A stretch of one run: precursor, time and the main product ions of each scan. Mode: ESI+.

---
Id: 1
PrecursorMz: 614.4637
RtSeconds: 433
productMz: [107.088, 118.001, 119.051, 129.054, 144.102, 213.088, 233.160, 236.148, 236.203, 237.146, 239.233, 245.048, 257.223, 262.000, 283.276, 322.182, 324.236, 347.041, 358.217, 359.219, 375.775, 376.238, 377.232, 377.333, 412.379, 456.377, 458.378, 474.378, 475.382, 476.405, 477.393, 506.362, 551.366, 559.375, 612.321, 614.465]
h: [352, 420, 513, 403, 420, 271, 318, 4246, 263, 331, 314, 250, 445, 310, 259, 416, 263, 352, 530, 293, 369, 3584, 696, 327, 335, 437, 428, 4189, 674, 267, 280, 293, 416, 327, 288, 10000]

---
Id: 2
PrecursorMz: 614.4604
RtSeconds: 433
productMz: [141.093, 144.103, 158.119, 162.116, 184.072, 198.026, 236.151, 237.161, 246.157, 263.155, 268.759, 276.112, 276.918, 282.787, 285.225, 294.104, 296.207, 331.145, 337.099, 358.215, 376.233, 376.351, 377.224, 378.240, 456.346, 471.356, 474.341, 474.379, 475.389, 494.019, 537.332, 558.015, 569.332, 594.357, 614.462]
h: [365, 500, 320, 283, 295, 275, 3101, 221, 287, 246, 250, 250, 221, 242, 320, 377, 328, 271, 385, 459, 3113, 537, 976, 554, 217, 205, 898, 4990, 1124, 230, 275, 431, 209, 267, 10000]

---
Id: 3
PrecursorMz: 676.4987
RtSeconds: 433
productMz: [107.082, 119.087, 184.071, 218.145, 259.143, 260.148, 274.159, 307.819, 316.938, 317.147, 332.174, 344.253, 348.899, 360.212, 365.145, 374.250, 386.264, 388.279, 395.167, 404.266, 412.385, 415.246, 430.272, 474.383, 475.382, 516.377, 527.375, 562.378, 570.429, 577.523, 592.886, 632.237, 641.756, 642.492, 643.495, 673.269]
h: [534, 574, 759, 574, 528, 699, 521, 501, 521, 620, 771, 521, 521, 574, 745, 561, 547, 508, 541, 1926, 567, 646, 541, 1438, 699, 950, 541, 679, 521, 587, 521, 541, 547, 10000, 3035, 745]

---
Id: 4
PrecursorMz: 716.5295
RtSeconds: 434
productMz: [109.099, 110.102, 111.081, 120.962, 125.003, 144.099, 162.113, 173.123, 175.146, 184.074, 193.101, 236.154, 239.243, 262.084, 268.173, 270.164, 282.277, 305.096, 313.275, 429.247, 451.272, 474.380, 475.389, 476.253, 509.060, 514.976, 575.495, 578.536, 617.530, 660.375, 666.492, 667.491, 668.506, 673.267, 695.438, 714.511]
h: [1118, 1354, 1181, 1622, 1292, 1102, 1527, 1276, 1118, 2346, 1292, 2551, 1465, 1481, 2739, 1433, 1086, 1527, 1213, 1181, 1543, 4897, 1842, 1433, 1244, 1433, 1370, 1370, 1260, 3337, 10000, 5889, 3071, 3071, 1260, 4883]

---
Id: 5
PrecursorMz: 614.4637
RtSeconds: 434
productMz: [123.114, 134.105, 138.136, 162.106, 165.075, 182.005, 190.890, 209.107, 229.065, 230.108, 236.149, 237.158, 249.079, 293.206, 313.218, 314.268, 320.147, 340.335, 358.226, 359.227, 376.231, 377.242, 378.230, 379.249, 394.094, 412.383, 456.364, 457.375, 474.378, 474.553, 475.375, 476.225, 476.375, 511.348, 612.428, 614.468]
h: [582, 627, 587, 386, 453, 369, 587, 436, 375, 459, 5508, 772, 369, 520, 420, 560, 431, 375, 1130, 940, 3621, 806, 392, 364, 381, 621, 1108, 1366, 7480, 381, 2031, 392, 392, 375, 504, 10000]

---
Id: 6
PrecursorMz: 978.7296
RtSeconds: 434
productMz: [96.046, 132.066, 133.067, 364.240, 442.256, 609.199, 918.478]
h: [843, 10000, 567, 505, 400, 567, 743]

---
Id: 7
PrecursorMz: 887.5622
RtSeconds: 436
productMz: [214.947, 227.119, 250.187, 284.160, 293.218, 296.196, 313.267, 381.241, 397.246, 398.248, 406.758, 414.272, 496.312, 497.316, 509.316, 510.298, 590.556, 597.697, 612.404, 613.414, 622.394, 623.442, 626.425, 643.578, 654.404, 697.453, 723.431, 733.501, 750.466, 751.452, 788.686, 822.552, 822.692, 868.563, 873.382, 885.554]
h: [1575, 2362, 1915, 1511, 1469, 1936, 1447, 2107, 4937, 2808, 2893, 1638, 10000, 4766, 1511, 2234, 1426, 2107, 2489, 2362, 1575, 1702, 5874, 1617, 1744, 1936, 3618, 1617, 1489, 1511, 1744, 1532, 1553, 2681, 1681, 1766]

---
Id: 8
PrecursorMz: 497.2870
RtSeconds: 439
productMz: [95.086, 110.060, 132.090, 139.084, 167.068, 180.102, 185.089, 185.223, 188.072, 193.005, 207.064, 228.101, 238.185, 294.134, 295.198, 307.262, 313.276, 314.212, 323.147, 339.016, 350.248, 381.342, 384.167, 385.162, 395.281, 434.137, 435.271, 437.223, 443.326, 458.089, 481.382, 494.318, 494.572, 495.301, 495.372, 497.291]
h: [344, 552, 399, 522, 654, 285, 314, 200, 421, 251, 297, 450, 212, 242, 314, 229, 297, 306, 187, 251, 285, 242, 544, 259, 217, 259, 344, 416, 217, 357, 234, 217, 191, 1559, 573, 10000]

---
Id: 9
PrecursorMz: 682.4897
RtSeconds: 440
productMz: [107.082, 116.976, 144.103, 184.067, 217.916, 221.111, 236.144, 259.165, 300.128, 349.283, 353.263, 354.272, 359.244, 394.293, 403.239, 420.244, 422.256, 473.365, 474.374, 498.386, 499.363, 501.423, 535.319, 536.458, 626.140, 646.145, 651.447, 678.478, 680.502, 682.485]
h: [576, 424, 972, 456, 537, 651, 1053, 554, 532, 461, 10000, 2465, 478, 402, 565, 1384, 700, 527, 836, 901, 440, 445, 424, 483, 478, 505, 521, 516, 565, 4290]

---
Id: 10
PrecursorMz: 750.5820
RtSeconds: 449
productMz: [95.087, 100.107, 111.123, 118.080, 137.136, 145.059, 184.070, 217.196, 241.253, 282.102, 298.143, 369.174, 388.174, 474.369, 475.386, 476.388, 477.412, 479.190, 484.357, 496.364, 512.260, 512.333, 512.370, 531.449, 577.531, 578.513, 579.527, 605.532, 606.657, 649.399, 705.991, 734.587, 735.582, 742.481, 748.416, 750.571]
h: [1495, 881, 881, 1117, 768, 922, 1168, 901, 789, 789, 779, 1199, 984, 3708, 1045, 789, 830, 1066, 912, 1537, 1486, 1055, 2859, 912, 840, 974, 994, 850, 901, 850, 912, 2961, 1824, 850, 1362, 10000]

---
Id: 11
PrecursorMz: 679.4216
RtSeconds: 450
productMz: [124.989, 144.101, 157.087, 184.032, 184.070, 190.114, 205.109, 238.143, 251.129, 264.150, 290.201, 312.885, 327.206, 361.255, 363.215, 379.265, 385.308, 401.218, 413.245, 416.139, 417.288, 433.186, 490.224, 498.376, 528.396, 538.331, 551.810, 573.384, 575.366, 589.483, 590.431, 591.273, 620.368, 625.710, 628.438, 655.762]
h: [932, 990, 1441, 1237, 10000, 990, 946, 976, 1020, 1121, 1237, 990, 1048, 1369, 1020, 1558, 1805, 976, 1005, 2154, 1020, 1412, 961, 990, 1689, 1281, 1500, 1121, 1340, 946, 990, 1384, 1005, 961, 946, 1136]

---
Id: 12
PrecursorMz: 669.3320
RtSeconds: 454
productMz: [121.017, 152.999, 175.014, 181.025, 182.027, 189.036, 195.083, 195.113, 228.061, 231.090, 241.066, 255.132, 257.065, 265.198, 283.110, 297.139, 305.104, 313.118, 314.123, 327.136, 339.174, 361.184, 369.182, 370.179, 383.196, 384.217, 385.257, 468.297, 478.003, 557.202, 573.493, 613.261, 614.266, 621.320, 622.029, 669.326]
h: [1505, 1038, 1064, 4500, 1323, 2050, 1141, 1077, 1180, 1401, 1453, 1025, 2710, 1375, 3242, 1310, 1077, 4385, 1570, 1129, 1168, 1466, 10000, 1271, 1077, 1129, 1077, 1050, 1077, 2710, 1025, 5615, 2788, 1414, 4839, 5654]

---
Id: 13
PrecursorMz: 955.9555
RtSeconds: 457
productMz: [581.236, 582.244, 637.301, 638.303, 639.306]
h: [3013, 1088, 10000, 4163, 1059]

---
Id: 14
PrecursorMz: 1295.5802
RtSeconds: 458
productMz: [637.301, 638.299, 659.280, 660.287, 661.299, 977.426, 977.926, 978.442, 1295.563]
h: [1086, 487, 10000, 3450, 464, 786, 624, 567, 624]

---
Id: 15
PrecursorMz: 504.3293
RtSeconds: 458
productMz: [107.051, 121.065, 139.077, 162.123, 163.108, 190.118, 191.125, 208.131, 209.139, 216.102, 234.105, 235.111, 236.122, 243.060, 247.091, 249.117, 254.134, 255.137, 330.170, 332.180, 333.173, 372.248, 376.247, 388.244, 389.247, 392.155, 392.200, 393.205, 421.348, 444.278, 444.310, 445.269, 445.308, 502.250, 502.304, 504.333]
h: [959, 737, 879, 1152, 1071, 4011, 899, 3010, 788, 1990, 1000, 859, 4849, 1323, 980, 939, 4546, 1101, 859, 4060, 1020, 930, 757, 1475, 939, 1121, 2788, 970, 950, 4150, 4819, 2363, 1838, 818, 1243, 10000]

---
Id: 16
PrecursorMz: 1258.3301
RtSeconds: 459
productMz: [621.307, 622.022, 622.302, 623.029]
h: [1316, 10000, 639, 1812]

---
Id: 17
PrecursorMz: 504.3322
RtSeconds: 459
productMz: [105.025, 148.111, 162.124, 163.121, 164.116, 175.157, 181.125, 184.076, 190.100, 191.118, 193.112, 206.117, 218.107, 236.130, 239.144, 246.143, 249.097, 252.106, 254.137, 255.146, 305.139, 306.185, 311.291, 330.147, 330.282, 332.178, 333.202, 388.235, 390.181, 392.158, 392.195, 393.200, 444.300, 445.310, 448.250, 502.294]
h: [1250, 2260, 2395, 2455, 1506, 1205, 1250, 1793, 1070, 1597, 1747, 1054, 2139, 10000, 1250, 1326, 2801, 2936, 4156, 1145, 1491, 1024, 1070, 1084, 1054, 1928, 2093, 3284, 1024, 2109, 3916, 1958, 7575, 3780, 1175, 2665]

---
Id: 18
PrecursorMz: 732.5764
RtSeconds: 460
productMz: [95.097, 97.098, 103.077, 109.061, 138.024, 184.071, 185.081, 224.076, 224.141, 236.157, 250.137, 282.273, 303.191, 337.096, 353.314, 366.141, 399.232, 408.249, 418.252, 418.321, 452.338, 470.312, 470.350, 471.363, 474.391, 478.330, 490.231, 496.356, 498.383, 499.358, 499.393, 500.350, 501.434, 591.528, 716.437, 729.359]
h: [3124, 1933, 2179, 2045, 2089, 9147, 3751, 1910, 2089, 8316, 2539, 2045, 1910, 2517, 1933, 1887, 1910, 1977, 1887, 2990, 3259, 4201, 10000, 2292, 3371, 2225, 1933, 1866, 8356, 3078, 2539, 2539, 2179, 4765, 2202, 2314]

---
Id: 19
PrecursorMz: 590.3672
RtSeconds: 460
productMz: [107.055, 157.124, 171.118, 184.076, 204.149, 209.155, 217.129, 217.153, 218.153, 233.023, 234.150, 242.154, 244.129, 249.914, 262.137, 280.155, 280.218, 306.283, 307.191, 358.191, 358.263, 369.284, 414.260, 416.210, 418.218, 419.220, 447.211, 447.366, 470.341, 478.242, 479.243, 528.306, 530.344, 530.403, 531.346, 590.360]
h: [824, 487, 451, 451, 439, 475, 1040, 1088, 830, 457, 2659, 445, 493, 529, 2117, 1798, 463, 511, 505, 872, 451, 571, 721, 728, 872, 541, 505, 457, 529, 571, 637, 830, 4636, 956, 2267, 10000]

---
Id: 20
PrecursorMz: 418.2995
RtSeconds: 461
productMz: [121.096, 124.996, 141.069, 142.927, 173.132, 187.065, 203.138, 247.043, 273.225, 292.149, 305.143, 306.167, 307.156, 308.168, 325.311, 334.219, 337.236, 376.250, 382.275, 416.328]
h: [7977, 5288, 7692, 5862, 7016, 7208, 2596, 10000, 6439, 7400, 5862, 5673, 5385, 5577, 5862, 6150, 5385, 4808, 7593, 6535]

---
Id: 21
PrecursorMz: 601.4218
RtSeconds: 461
productMz: [96.060, 115.083, 117.090, 129.056, 173.090, 175.123, 176.101, 193.149, 227.135, 233.171, 239.103, 257.097, 263.157, 265.034, 314.206, 331.087, 331.209, 341.198, 369.206, 389.220, 389.263, 390.266, 409.282, 447.308, 448.222, 483.569, 491.285, 505.337, 511.266, 543.350, 543.394, 543.439, 545.430, 563.318, 564.377, 599.331]
h: [3062, 2993, 2551, 3164, 3572, 3027, 2822, 2654, 2754, 5239, 3538, 3062, 3198, 2620, 2788, 3333, 2754, 2788, 2517, 2822, 10000, 3945, 3232, 6938, 2688, 2925, 4829, 3674, 2449, 3298, 4490, 2551, 3843, 2856, 2517, 2620]

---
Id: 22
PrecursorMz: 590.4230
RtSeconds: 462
productMz: [101.095, 157.128, 167.994, 173.062, 174.131, 175.127, 176.139, 189.141, 219.074, 234.151, 235.145, 239.073, 251.131, 251.184, 258.245, 262.133, 263.149, 278.143, 280.154, 309.220, 339.230, 352.212, 367.279, 408.321, 415.224, 419.228, 423.277, 452.313, 470.332, 474.281, 478.257, 530.341, 531.348, 532.363, 587.419, 588.354]
h: [3663, 7487, 3217, 2421, 2963, 3027, 2740, 3569, 3121, 2931, 3250, 2452, 2867, 2931, 2548, 7740, 2517, 2771, 5704, 2452, 2804, 2675, 3121, 2421, 2898, 4524, 3726, 2517, 4904, 3949, 2452, 10000, 3472, 3153, 4141, 6241]

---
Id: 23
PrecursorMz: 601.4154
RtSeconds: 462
productMz: [99.086, 117.091, 157.102, 157.130, 169.061, 175.150, 193.095, 195.091, 224.087, 233.179, 234.100, 255.160, 279.211, 284.144, 292.175, 304.167, 313.194, 331.208, 333.256, 372.237, 372.265, 389.278, 389.321, 395.222, 402.261, 409.264, 447.297, 491.265, 492.287, 505.353, 521.398, 544.375, 563.412, 564.329, 598.303, 598.460]
h: [5498, 6626, 4417, 3333, 3416, 4292, 4417, 4250, 3833, 7583, 3291, 4084, 5835, 3042, 3416, 3708, 8169, 4292, 3501, 3333, 3459, 6333, 3167, 3708, 3167, 3459, 10000, 4126, 3750, 9834, 5498, 8081, 3625, 7334, 3584, 3958]

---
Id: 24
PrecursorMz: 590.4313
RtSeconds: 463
productMz: [117.097, 158.132, 175.132, 217.119, 224.162, 233.176, 249.179, 253.145, 263.160, 276.067, 277.308, 280.153, 281.124, 282.145, 313.207, 316.198, 322.172, 331.211, 359.206, 366.206, 368.286, 377.362, 463.778, 470.330, 483.355, 491.365, 528.319, 530.354, 531.347, 535.284, 549.364, 559.041, 570.310, 587.410, 588.343, 588.385]
h: [6233, 1540, 10000, 1633, 1910, 3802, 1391, 1409, 1336, 1670, 1484, 4193, 2263, 2337, 2003, 1817, 1633, 3451, 1540, 1948, 1595, 1336, 1484, 2134, 1817, 1707, 1521, 5619, 2244, 1409, 1391, 1428, 1355, 2856, 8014, 2188]

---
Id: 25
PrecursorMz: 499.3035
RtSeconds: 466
productMz: [117.075, 155.066, 171.054, 179.071, 181.073, 189.123, 204.141, 211.055, 219.129, 228.131, 232.102, 236.134, 236.166, 252.129, 254.196, 284.221, 308.154, 313.163, 325.275, 327.664, 335.224, 336.223, 337.215, 338.213, 371.240, 382.350, 409.292, 432.232, 438.338, 446.396, 457.295, 468.240, 479.345, 496.082, 497.362, 499.302]
h: [421, 179, 222, 190, 187, 233, 179, 204, 225, 251, 187, 236, 176, 251, 314, 181, 219, 193, 141, 181, 783, 153, 132, 265, 228, 202, 141, 153, 181, 193, 251, 141, 115, 112, 150, 10000]

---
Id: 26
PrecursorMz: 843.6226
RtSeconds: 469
productMz: [184.075, 433.312, 434.317, 435.276, 435.320, 451.322]
h: [4331, 10000, 3108, 723, 723, 1002]

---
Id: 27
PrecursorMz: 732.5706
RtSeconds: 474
productMz: [109.092, 149.135, 162.111, 163.155, 175.145, 184.074, 185.128, 236.152, 237.155, 242.109, 244.103, 353.310, 366.279, 393.234, 452.338, 459.283, 470.343, 471.357, 472.362, 474.380, 474.415, 478.360, 480.374, 481.408, 498.335, 498.379, 499.390, 550.494, 589.515, 591.528, 631.637, 643.503, 645.514, 666.490, 667.492, 703.534]
h: [1315, 1061, 845, 986, 930, 7252, 930, 5520, 3024, 1672, 986, 949, 1202, 864, 873, 949, 10000, 4565, 6180, 5155, 1174, 1738, 2958, 873, 864, 9918, 1765, 1089, 826, 1399, 901, 1277, 1155, 1465, 949, 986]

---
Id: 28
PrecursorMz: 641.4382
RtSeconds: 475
productMz: [107.966, 117.090, 156.091, 157.113, 175.127, 179.143, 197.131, 213.129, 233.084, 255.175, 284.987, 285.069, 287.150, 293.094, 313.264, 330.231, 332.293, 332.331, 333.267, 345.121, 387.261, 493.269, 555.253, 563.390, 582.249, 582.427, 583.221, 583.262, 591.429, 594.365, 608.491, 638.296, 638.457, 639.320, 639.390, 641.438]
h: [598, 892, 414, 462, 357, 393, 441, 378, 435, 404, 341, 388, 341, 488, 525, 399, 1500, 341, 362, 399, 325, 420, 336, 435, 667, 383, 320, 425, 346, 441, 388, 320, 467, 435, 598, 10000]

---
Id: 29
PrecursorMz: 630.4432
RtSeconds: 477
productMz: [103.042, 123.120, 133.103, 158.122, 169.024, 175.139, 177.149, 187.144, 215.096, 223.091, 234.174, 259.160, 291.167, 295.970, 308.113, 323.166, 351.253, 352.213, 387.162, 389.242, 390.247, 447.291, 449.264, 459.131, 472.293, 488.359, 505.336, 509.354, 517.282, 531.405, 550.451, 563.371, 564.386, 621.410, 628.452, 628.491]
h: [3240, 2532, 2561, 2314, 2407, 5708, 2500, 2532, 2407, 2593, 2346, 2500, 2532, 3057, 3210, 3210, 2871, 3457, 2377, 10000, 3765, 4167, 2438, 2625, 2377, 4136, 3333, 3118, 2964, 2407, 2377, 6758, 3611, 3147, 3118, 5801]

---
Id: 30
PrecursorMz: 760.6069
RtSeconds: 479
productMz: [108.092, 184.073, 236.152, 480.342, 480.368, 496.352, 498.374, 499.373, 575.504, 576.503, 577.508, 758.580, 760.607]
h: [425, 10000, 2123, 487, 533, 551, 3000, 1484, 687, 427, 575, 1130, 3508]

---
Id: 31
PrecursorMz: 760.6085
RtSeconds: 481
productMz: [184.075, 185.079, 236.150, 470.345, 480.367, 496.353, 498.379, 499.385, 575.507, 576.499, 577.521, 746.545, 758.591, 760.613]
h: [10000, 867, 1376, 436, 1131, 597, 2744, 1005, 1105, 782, 618, 419, 1420, 5415]

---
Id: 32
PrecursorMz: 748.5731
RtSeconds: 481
productMz: [111.119, 135.082, 160.124, 184.074, 236.151, 315.139, 452.337, 468.329, 469.324, 470.347, 471.361, 472.347, 474.343, 496.359, 498.364, 498.385, 499.384, 512.360, 604.558, 605.547, 606.565, 608.511, 730.564, 731.556, 732.574, 746.584, 748.568]
h: [537, 416, 477, 564, 2152, 405, 586, 2383, 737, 2839, 787, 522, 439, 1849, 836, 828, 870, 836, 579, 2186, 1301, 405, 10000, 4241, 1407, 541, 628]

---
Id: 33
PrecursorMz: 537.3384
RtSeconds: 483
productMz: [121.063, 149.064, 186.114, 187.196, 195.068, 207.059, 209.114, 213.070, 215.071, 225.130, 235.174, 236.147, 241.145, 264.155, 265.148, 266.148, 296.124, 298.144, 300.258, 319.195, 335.225, 363.175, 378.358, 410.349, 421.254, 424.178, 426.213, 445.354, 475.302, 477.306, 479.249, 479.350, 520.434, 535.319, 535.497, 537.343]
h: [1389, 1554, 1279, 1115, 1279, 1042, 1755, 5029, 1334, 1462, 2925, 1353, 1609, 1316, 1152, 1517, 1792, 987, 1481, 969, 1298, 1316, 1298, 1170, 1005, 1152, 1207, 1865, 1133, 2798, 1097, 1755, 1207, 3547, 1462, 10000]

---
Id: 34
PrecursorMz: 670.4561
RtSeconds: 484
productMz: [114.073, 115.079, 137.018, 139.124, 149.123, 151.149, 170.117, 175.095, 180.104, 186.121, 195.143, 233.173, 235.161, 245.103, 254.235, 269.141, 315.220, 352.300, 368.291, 385.231, 389.266, 447.309, 482.399, 484.381, 505.319, 522.407, 539.254, 571.451, 573.480, 622.038, 632.571, 665.217, 667.396, 667.476, 668.580, 670.456]
h: [441, 453, 368, 436, 398, 295, 376, 471, 308, 612, 316, 346, 291, 295, 419, 325, 329, 304, 329, 475, 453, 368, 381, 316, 471, 299, 342, 424, 381, 424, 295, 346, 402, 295, 445, 10000]

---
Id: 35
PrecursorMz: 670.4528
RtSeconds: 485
productMz: [99.078, 117.096, 133.084, 147.120, 149.137, 160.141, 245.222, 261.216, 277.152, 311.126, 313.185, 314.214, 318.248, 351.273, 359.070, 385.244, 391.222, 447.283, 463.306, 505.302, 505.371, 523.368, 532.432, 545.329, 558.398, 573.486, 602.293, 613.288, 622.037, 623.066, 638.527, 642.507, 667.526, 668.332, 668.446, 670.449]
h: [441, 339, 343, 432, 497, 446, 343, 385, 436, 362, 524, 357, 427, 455, 376, 353, 404, 636, 446, 367, 538, 353, 390, 482, 353, 390, 334, 441, 682, 547, 385, 427, 381, 455, 422, 10000]

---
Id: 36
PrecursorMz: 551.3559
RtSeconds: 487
productMz: [139.079, 167.080, 185.083, 186.097, 206.181, 210.101, 211.105, 233.128, 234.147, 238.191, 265.081, 273.144, 276.158, 287.241, 293.688, 296.174, 297.222, 309.249, 329.160, 338.286, 401.322, 411.993, 415.325, 437.362, 439.222, 440.224, 447.291, 452.241, 465.367, 466.362, 491.330, 493.356, 508.236, 511.298, 549.368, 551.362]
h: [503, 626, 10000, 965, 565, 1458, 914, 903, 996, 698, 513, 585, 524, 688, 914, 955, 575, 493, 657, 616, 544, 760, 647, 883, 1746, 1088, 1058, 677, 739, 585, 575, 790, 770, 503, 647, 7559]

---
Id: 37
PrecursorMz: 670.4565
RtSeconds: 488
productMz: [117.067, 121.066, 155.021, 197.109, 223.092, 233.181, 239.230, 245.213, 256.064, 266.137, 284.145, 311.110, 311.138, 311.169, 322.189, 339.233, 353.177, 365.230, 387.325, 388.233, 396.281, 403.319, 449.413, 452.343, 454.233, 456.016, 549.481, 558.008, 568.430, 575.521, 622.026, 656.458, 667.591, 667.962, 668.506, 670.446]
h: [396, 419, 449, 484, 419, 585, 484, 479, 472, 378, 360, 384, 602, 579, 431, 384, 414, 425, 467, 349, 425, 407, 668, 437, 384, 431, 419, 449, 963, 461, 1423, 396, 372, 573, 461, 10000]

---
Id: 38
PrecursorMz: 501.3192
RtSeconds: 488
productMz: [107.052, 109.101, 134.019, 136.082, 136.103, 138.015, 175.087, 184.071, 201.128, 217.094, 219.068, 265.177, 272.136, 298.019, 351.054, 357.264, 359.130, 459.422, 463.237, 498.315, 499.417, 501.321]
h: [1200, 718, 953, 741, 729, 1071, 988, 765, 930, 965, 412, 883, 1035, 883, 836, 823, 706, 576, 671, 318, 529, 10000]

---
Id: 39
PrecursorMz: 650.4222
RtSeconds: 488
productMz: [131.091, 166.122, 175.134, 237.224, 241.083, 265.071, 277.136, 283.136, 284.153, 285.158, 287.123, 289.157, 295.189, 303.117, 344.183, 352.143, 353.183, 390.274, 396.280, 397.285, 418.222, 419.273, 434.291, 436.226, 455.994, 456.309, 456.360, 478.291, 508.405, 530.392, 568.430, 590.406, 590.479, 591.389, 591.481, 592.406]
h: [2251, 1746, 1990, 1675, 2198, 1483, 1780, 2007, 8340, 1868, 1641, 1396, 1449, 1378, 2129, 1902, 1798, 1658, 6909, 1571, 1414, 2234, 2722, 1344, 1501, 3403, 1361, 5654, 1553, 1588, 2949, 10000, 1361, 3804, 1361, 3350]

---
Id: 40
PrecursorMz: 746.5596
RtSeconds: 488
productMz: [95.081, 111.081, 113.098, 174.104, 175.104, 180.181, 236.144, 236.168, 237.151, 238.145, 247.243, 265.256, 279.264, 311.017, 313.284, 314.282, 419.368, 435.185, 467.370, 470.343, 484.329, 485.320, 496.367, 498.370, 503.437, 504.786, 577.520, 603.531, 604.554, 605.550, 606.553, 607.493, 686.456, 730.573, 731.559, 743.495]
h: [2188, 2959, 2289, 2462, 2089, 3160, 3756, 2089, 2413, 1990, 2861, 2537, 2289, 1990, 2014, 2512, 2637, 2586, 2686, 4477, 5623, 2437, 3979, 2488, 2040, 2040, 2115, 2115, 3805, 10000, 6467, 2014, 2662, 5770, 4777, 3359]

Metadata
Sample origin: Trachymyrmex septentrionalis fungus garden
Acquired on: maXis
Preparation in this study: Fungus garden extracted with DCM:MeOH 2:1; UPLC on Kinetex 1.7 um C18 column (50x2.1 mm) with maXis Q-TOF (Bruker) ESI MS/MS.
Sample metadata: extract: DCM:MeOH 2:1; method: C18 UHPLC, maXis Q-TOF ESI; material: fungus garden
Study: 20180213 NSF FGA metadata MassIVE
